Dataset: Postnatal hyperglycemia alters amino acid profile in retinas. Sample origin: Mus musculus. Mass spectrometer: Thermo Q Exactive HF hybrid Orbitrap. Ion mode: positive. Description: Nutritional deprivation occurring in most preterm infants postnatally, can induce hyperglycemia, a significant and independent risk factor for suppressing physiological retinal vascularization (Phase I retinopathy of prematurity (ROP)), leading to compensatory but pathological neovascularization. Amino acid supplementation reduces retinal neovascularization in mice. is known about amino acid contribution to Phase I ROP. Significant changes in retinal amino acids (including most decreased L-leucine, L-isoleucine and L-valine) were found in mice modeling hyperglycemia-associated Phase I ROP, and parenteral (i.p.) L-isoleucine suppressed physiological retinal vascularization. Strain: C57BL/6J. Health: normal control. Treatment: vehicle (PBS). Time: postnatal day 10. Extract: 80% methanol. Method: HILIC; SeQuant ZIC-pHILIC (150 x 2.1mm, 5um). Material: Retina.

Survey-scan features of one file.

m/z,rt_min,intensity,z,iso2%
779.5194,17.92,5.6e4,-,-
714.3922,17.92,4.5e4,-,-
660.1335,17.94,3.5e4,-,-
714.6428,17.97,1.4e5,-,-
659.5935,17.97,7.5e4,-,-
779.4275,17.97,5.8e4,-,-
715.0605,17.97,5.0e4,-,-
95.0609,17.99,4.6e5,-,-
612.6952,17.99,6.0e4,-,-
113.0906,18.01,1.3e5,-,-
612.8383,18.01,6.6e4,-,-
130.0863,18.09,1.4e5,-,-
183.1102,18.09,7.2e4,-,-
205.0920,18.09,4.2e4,-,-
84.0814,18.11,6.3e4,-,-
451.1190,18.11,5.2e4,-,-
779.7023,18.15,5.8e4,-,-
137.0995,18.18,7.8e4,-,-
251.1595,18.18,4.2e4,-,-
144.1018,18.20,1.2e5,1,-
255.0970,18.25,3.6e5,1,-
779.6095,18.25,4.6e4,-,-
123.0555,18.29,1.9e5,-,-
137.1004,18.29,7.4e4,-,-
246.2521,18.29,6.8e4,-,-
124.0961,18.34,8.3e4,-,-
247.1781,18.36,7.5e4,-,-
229.1543,18.36,4.5e4,-,-
268.1626,18.39,7.5e4,-,-
612.7662,18.39,4.6e4,-,-
246.1104,18.43,6.8e4,-,-
325.1601,18.50,1.1e5,1,-
142.9386,18.50,8.8e4,-,-
347.1420,18.50,5.3e4,1,-
226.9041,18.55,3.5e4,-,-
106.9720,18.59,4.5e4,-,-
239.9317,18.59,3.9e4,-,-
136.9499,18.59,3.6e4,-,-
96.9579,18.61,4.2e4,-,-
268.8929,18.61,4.1e4,-,-
